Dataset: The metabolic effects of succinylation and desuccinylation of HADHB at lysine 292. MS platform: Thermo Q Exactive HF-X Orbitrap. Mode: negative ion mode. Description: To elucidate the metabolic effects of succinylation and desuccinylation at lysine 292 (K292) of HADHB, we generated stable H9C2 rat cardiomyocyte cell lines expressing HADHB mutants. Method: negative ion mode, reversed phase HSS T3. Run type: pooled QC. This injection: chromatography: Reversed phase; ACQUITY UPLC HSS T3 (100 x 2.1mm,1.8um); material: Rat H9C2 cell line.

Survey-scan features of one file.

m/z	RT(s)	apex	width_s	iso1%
246.0166	80	5.3e6	5	-
360.0696	80	5.2e6	9	-
250.0467	80	4.6e6	13	-
579.0256	80	2.3e6	10	-
643.1158	80	1.6e6	6	-
340.0419	80	7.8e5	8	-
352.0641	80	7.3e5	3	-
212.0893	81	4.7e6	13	-
321.1224	81	9.8e5	4	-
247.0391	81	7.6e5	6	-
282.0664	81	7.3e5	6	-
277.0334	81	6.6e5	18	-
332.0500	81	6.0e5	8	-
209.9992	81	5.7e5	5	-
128.0398	81	5.0e5	7	-
239.0771	82	5.5e6	281	-
224.1077	82	4.8e6	5	15
305.0527	82	3.1e6	5	21
174.0220	82	2.3e6	9	-
144.0653	82	1.7e6	12	-
274.8392	82	6.6e5	17	-
128.9313	82	4.6e5	4	-
219.0766	82	3.4e6	7	-
219.1336	82	2.6e6	7	-
137.0345	82	1.7e6	6	-
231.9808	82	1.2e6	6	-
162.1077	82	1.1e6	7	-
197.0859	82	1.0e6	6	-
187.1075	82	8.7e5	7	-
156.9142	82	7.0e5	16	-
185.0428	82	4.9e5	4	-
129.0185	83	2.7e6	39	-
197.0215	83	1.2e6	65	-
157.0760	83	8.0e5	4	-
293.9816	83	7.7e5	4	-
210.8415	83	7.3e5	8	-
108.0444	83	6.7e5	14	-
87.0110	83	4.7e5	8	-
174.9768	83	4.5e5	8	-
159.0290	84	3.4e6	10	-
209.0597	84	1.1e6	17	-
192.0328	84	9.9e5	23	-
474.7842	84	7.5e5	17	-
94.0288	84	7.0e5	11	-
107.0241	84	6.9e5	5	-
283.0678	85	2.1e6	7	-
271.9995	85	1.0e6	10	-
182.0455	85	8.3e5	6	-
457.1572	85	7.2e5	5	-
236.9778	85	6.6e5	7	-
183.1017	85	6.5e5	10	-
108.0193	85	6.5e5	6	-
618.9217	85	5.5e5	6	-
128.0403	85	4.9e5	8	-
242.0795	85	9.1e5	25	-
197.8073	85	8.1e5	14	-
352.8588	85	5.3e5	7	-
197.1176	86	6.7e5	16	-
157.0124	86	6.5e5	26	-
110.8978	86	5.1e5	19	-
131.0835	86	4.9e5	5	-
282.9577	87	1.7e6	9	-
654.2699	87	8.3e5	5	-
566.0539	87	7.9e5	6	-
335.0681	87	6.2e5	8	-
134.8641	87	6.0e5	17	-
544.9340	87	5.5e5	6	-
305.0225	88	1.9e6	18	-
258.9134	88	1.3e6	7	-
535.8716	88	6.3e5	4	-
176.8997	88	6.2e5	13	-
195.0534	88	5.9e5	4	-
524.9291	88	5.8e5	7	-
123.0078	88	5.7e5	7	-
158.0895	88	4.9e5	7	-
260.9760	88	2.0e6	18	-
236.9309	88	1.7e6	16	-
178.9621	88	1.4e6	22	-
160.0429	88	1.2e6	10	-
236.8660	88	1.0e6	15	-
147.0653	88	8.4e5	33	-
387.0254	88	6.9e5	12	-
155.0704	88	6.2e5	9	-
156.9317	88	6.0e5	7	-
358.8635	88	4.5e5	4	-
344.0757	89	2.3e6	6	-
115.0429	89	1.7e6	5	-
463.1122	89	1.4e6	10	-
197.0424	89	1.4e6	13	-
115.0484	89	8.4e5	14	-
280.9789	89	8.2e5	16	-
566.0467	89	8.0e5	12	-
172.1415	89	6.7e5	17	-
157.0608	89	6.1e5	14	-
119.0530	89	5.9e5	10	-
208.9301	89	5.1e5	14	-
113.0540	89	4.8e5	9	-
162.8924	89	4.7e5	7	-
87.0439	90	1.5e6	13	-
198.9747	90	1.2e6	11	-
172.9979	90	7.4e5	13	-
75.5180	90	6.5e5	9	-
587.0264	90	5.4e5	11	-
203.0483	91	4.6e6	9	10
356.1198	91	1.9e6	11	-
169.0609	91	1.4e6	10	-
401.1115	91	1.4e6	9	-
100.0030	91	9.9e5	44	-
423.0926	91	8.6e5	8	-
185.1542	91	8.1e5	39	-
152.0013	91	7.2e5	13	-
101.0194	91	6.5e5	8	-
143.0202	91	6.0e5	8	-
83.0240	91	5.9e6	25	-
118.9683	91	3.4e6	22	-
376.1183	91	2.7e6	10	-
366.1375	91	1.8e6	8	-
298.9304	91	1.3e6	15	-
382.1368	91	1.2e6	6	-
485.0921	91	9.5e5	8	-
329.0840	91	9.2e5	26	-
234.9985	91	7.3e5	9	-
75.5156	91	7.2e5	11	-
127.0139	91	6.9e5	22	-
245.1140	91	4.8e5	12	-
81.5269	91	4.5e5	5	-
240.9769	92	1.8e6	16	-
633.1295	92	8.9e5	16	-
533.1851	92	8.3e5	5	-
194.0380	92	5.5e5	15	-
159.8930	92	4.7e5	8	-
151.0422	93	2.4e6	9	-
217.1190	93	8.9e5	6	-
250.1441	93	7.4e5	21	-
94.9798	93	5.6e5	17	-
535.8716	93	5.6e5	5	-
96.9538	93	4.6e5	8	-
386.0355	94	1.0e6	19	-
432.1710	94	7.2e5	5	-
140.0345	94	7.1e5	19	-
253.0314	94	5.3e5	5	-
149.0458	94	9.1e5	65	-
404.9988	94	7.7e5	16	-
183.1019	94	6.8e5	4	-
112.9408	94	5.5e5	4	-
410.0806	94	5.2e5	11	-
357.0493	94	4.5e5	7	-
200.9447	95	5.1e5	4	-
323.0278	95	5.0e5	5	-
174.9457	95	4.7e5	13	-
231.0441	96	1.8e6	29	-
240.4842	96	9.6e5	11	-
316.4207	96	5.7e5	10	-
217.0023	96	5.6e5	11	-
97.9726	96	4.9e5	13	-
612.1510	97	7.5e5	13	-
155.0009	97	6.0e5	22	-
96.9516	97	4.9e5	13	-
305.5693	97	7.2e5	17	-
613.1440	97	5.8e5	9	-
256.8759	97	4.5e5	6	-
261.9612	97	4.4e5	5	-
308.9768	98	5.4e5	4	-
155.0456	98	5.1e5	6	-
110.0348	98	4.9e5	7	-
544.9340	98	4.4e5	7	-
145.0860	99	5.7e5	19	-
187.1072	100	6.6e5	12	-
122.0316	100	5.9e5	6	-
80.9620	100	4.9e5	5	-
309.4575	100	4.8e5	8	-
170.0452	100	4.7e5	5	-
423.9931	100	4.5e5	4	-
89.9948	100	7.6e5	37	-
401.0153	100	4.4e5	7	-
150.0552	101	6.1e5	11	-
173.1170	101	5.5e5	7	-
199.0182	101	4.8e5	6	-
118.9259	101	4.7e5	10	-
201.1238	102	8.2e5	13	-
190.0261	102	7.9e5	14	-
302.0450	102	6.6e5	8	-
180.0581	102	6.2e5	16	-
248.1136	102	5.9e5	5	-
144.0292	102	5.7e5	39	-
363.9690	102	5.7e5	11	-
461.9476	102	5.5e5	7	-
286.0700	102	5.3e5	5	-
328.0584	102	5.2e5	24	-
119.0381	103	4.8e5	9	-
341.9886	103	2.9e6	13	-
366.0322	103	1.6e6	17	-
538.1963	103	1.1e6	7	-
284.0905	103	1.1e6	7	-
343.9861	103	1.0e6	13	-
300.0020	103	6.0e5	6	-
463.9980	103	6.0e5	31	-
200.0470	104	4.4e6	10	-
431.1684	104	3.3e6	9	31
471.0887	104	2.4e6	9	-
279.9876	104	1.4e6	12	-
538.1896	104	1.3e6	7	-
263.0515	104	1.2e6	7	-
281.9853	104	9.4e5	15	-
289.9444	104	7.5e5	6	-
238.0035	104	6.4e5	10	-
467.0487	104	5.4e5	6	-
169.0500	104	4.9e5	3	-
196.0604	105	3.0e6	5	-
214.0708	105	2.7e6	5	-
116.0343	105	2.7e6	77	-
114.0186	105	2.1e6	37	-
198.0767	105	1.3e6	6	-
118.0651	105	8.7e5	10	-
529.0525	105	7.4e5	4	-
162.0548	105	7.0e5	6	-
297.2426	105	7.0e5	49	-
110.0350	105	6.9e5	53	-
246.0891	105	6.6e5	13	-
126.0186	105	5.0e5	28	-
409.0897	106	2.0e6	8	-
88.0030	106	1.1e6	76	-
411.0875	106	7.2e5	11	-
523.9492	106	4.6e5	6	-
329.1493	106	2.6e6	7	-
433.1340	106	1.7e6	10	-
276.0853	106	1.0e6	13	-
472.0912	106	5.9e5	4	-
695.0307	106	5.2e5	7	-
293.0537	107	3.9e6	9	-
164.0868	107	3.7e6	9	-
335.0647	107	1.7e6	10	-
202.0450	107	1.7e6	10	-
279.0565	107	1.2e6	8	-
304.0325	107	1.2e6	19	-
361.4855	107	1.1e6	11	-
183.0344	107	5.3e5	7	-
169.0609	107	5.1e5	13	-
723.9751	108	1.5e6	8	-
295.0511	109	1.5e6	16	-
199.0968	109	5.5e5	27	-
128.0400	109	5.0e5	7	-
277.0595	109	3.1e6	8	-
147.0112	109	1.7e6	12	-
317.0988	109	9.6e5	6	-
410.0806	109	6.1e5	12	-
164.0453	109	4.8e5	5	-
152.0012	109	4.4e5	10	-
109.0395	110	3.3e6	19	-
113.0234	110	2.8e6	287	-
125.0345	110	2.7e6	12	-
113.0343	110	1.7e6	3	-
241.0818	110	1.6e6	10	-
95.0240	110	1.6e6	44	-
102.0186	110	1.5e6	27	-
96.0081	110	1.4e6	7	-
85.0032	110	1.4e6	7	-
86.0236	110	1.4e6	65	-
107.0241	110	1.1e6	18	-
92.0242	110	1.1e6	15	-
91.0283	110	8.3e5	5	-
108.0194	110	7.9e5	4	-
625.9483	110	6.7e5	15	-
141.0289	110	6.6e5	13	-
87.0109	110	4.7e5	7	-
282.4561	111	6.3e5	23	-
99.0078	112	1.8e6	82	-
187.0003	112	5.4e5	9	-
283.4540	112	4.0e6	49	-
223.0184	112	3.6e6	25	-
549.9529	112	8.8e5	43	-
618.9217	112	8.1e5	31	-
327.9343	112	6.9e5	11	-
88.0110	112	6.7e5	63	-
180.9889	112	4.7e5	7	-
282.9563	113	1.2e6	21	-
148.0426	113	6.7e5	17	-
236.8658	113	6.0e5	8	-
148.9791	113	4.6e5	10	-
177.0398	114	8.0e5	50	-
280.9787	114	7.9e5	22	-
640.9049	114	7.1e5	6	-
298.9305	114	6.7e5	22	-
219.0767	115	4.7e5	10	-
353.0036	115	4.7e5	6	-
265.0935	115	4.1e6	5	-
567.9166	115	2.0e6	34	-
260.9759	115	1.6e6	24	-
185.0557	115	1.1e6	34	-
199.0581	115	8.6e5	10	-
232.0643	115	8.3e5	13	-
301.0697	115	7.7e5	5	-
420.1454	115	5.3e5	6	-
387.0263	116	6.8e5	19	-
258.9133	116	6.5e5	22	-
647.9295	116	5.2e5	17	-
394.0732	117	2.7e6	11	-
137.0715	117	8.0e5	14	-
355.0827	117	7.7e5	10	-
309.4579	117	6.5e5	24	-
94.0287	117	6.0e5	38	-
153.0219	117	4.5e5	7	-
283.9544	118	1.2e6	27	-
259.1302	118	8.2e5	11	-
208.9302	118	7.5e5	23	-
198.9747	118	7.5e5	22	-
197.8074	118	5.5e5	18	-
416.0555	118	4.9e5	7	-
495.1025	118	3.0e6	8	47
527.9700	118	3.0e6	50	-
305.0222	118	1.6e6	25	-
558.9007	118	1.6e6	56	-
82.0287	118	6.6e5	13	-
112.9981	118	6.0e5	49	-
154.0500	118	5.3e5	31	-
708.1268	119	9.1e5	8	-
377.0327	119	5.3e5	8	-
165.0312	119	4.7e5	13	-
686.1379	120	5.2e6	9	25
308.9573	120	2.4e6	30	-
506.9911	120	2.0e6	37	-
342.5657	120	1.9e6	9	36
144.1019	120	1.6e6	7	-
154.0862	120	9.6e5	15	-
576.9061	120	9.6e5	19	-
336.0166	120	9.1e5	7	-
496.1015	120	7.1e5	7	-
108.0443	120	6.2e5	26	-
374.0410	120	4.5e5	6	-
261.0550	120	4.5e5	12	-
131.0338	121	3.0e6	69	-
352.0636	121	1.5e6	10	-
334.0201	121	1.5e6	8	-
405.1647	121	1.4e6	5	-
75.0078	121	1.2e6	22	-
240.0832	121	8.6e5	17	-
91.0285	121	8.2e5	6	-
172.1417	121	6.1e5	25	-
143.0203	121	5.9e5	25	-
272.9408	121	5.8e5	7	-
122.0315	121	5.7e5	28	-
515.9815	121	5.2e5	5	-
170.0447	121	5.1e5	19	-
216.0873	121	4.9e5	11	-
124.0505	121	4.9e5	12	-
163.0755	121	4.7e5	26	-
318.0280	121	4.6e5	10	-
437.2146	121	3.3e6	6	22
245.1140	121	7.9e5	11	-
99.0189	121	7.3e5	25	-
303.0815	121	6.0e5	13	-
330.1163	121	5.2e5	7	-
135.0492	121	4.9e5	7	-
92.9236	121	4.7e5	11	-
173.0446	121	4.7e5	22	-
113.0539	121	4.6e5	13	-
97.0648	121	4.5e5	12	-
278.0579	122	3.6e6	9	-
459.1953	122	2.6e6	6	25
436.0380	122	1.1e6	8	-
322.0882	122	8.1e5	6	-
535.8716	122	7.7e5	25	-
458.1783	122	6.4e5	4	-
453.9795	122	6.2e5	6	-
255.2176	122	5.6e5	6	-
517.1536	122	4.8e5	6	-
146.0811	123	5.1e6	9	8
142.0193	123	2.5e6	26	-
396.0207	123	2.3e6	9	-
218.0840	123	1.8e6	8	-
458.0199	123	1.6e6	9	-
215.9815	123	1.3e6	24	-
382.1083	123	1.2e6	9	-
398.0173	123	8.1e5	9	-
388.5021	123	6.2e5	8	-
281.0992	123	6.0e5	7	-
152.0014	123	5.1e5	4	-
420.0644	123	4.7e5	9	-
187.0004	123	4.4e5	11	-
184.0608	124	5.5e5	23	-
253.2172	124	4.9e5	16	-
158.1257	124	4.5e5	12	-
252.4900	124	3.6e6	26	16
97.0286	124	7.9e5	51	-
358.0643	124	7.6e5	11	-
507.9912	124	5.7e5	28	-
316.4201	124	5.4e5	11	-
524.9290	125	1.5e6	47	-
240.4844	125	8.8e5	8	-
88.9869	126	5.9e5	28	-
173.1171	127	5.3e5	22	-
449.2066	127	4.4e5	6	-
132.8666	127	7.2e5	49	-
334.8411	127	6.9e5	7	-
184.8857	127	5.4e5	7	-
428.0263	127	5.0e5	8	-
158.0892	128	6.4e5	22	-
235.1080	128	4.8e5	4	-
528.9742	128	4.5e5	9	-
625.9483	129	4.9e5	10	-
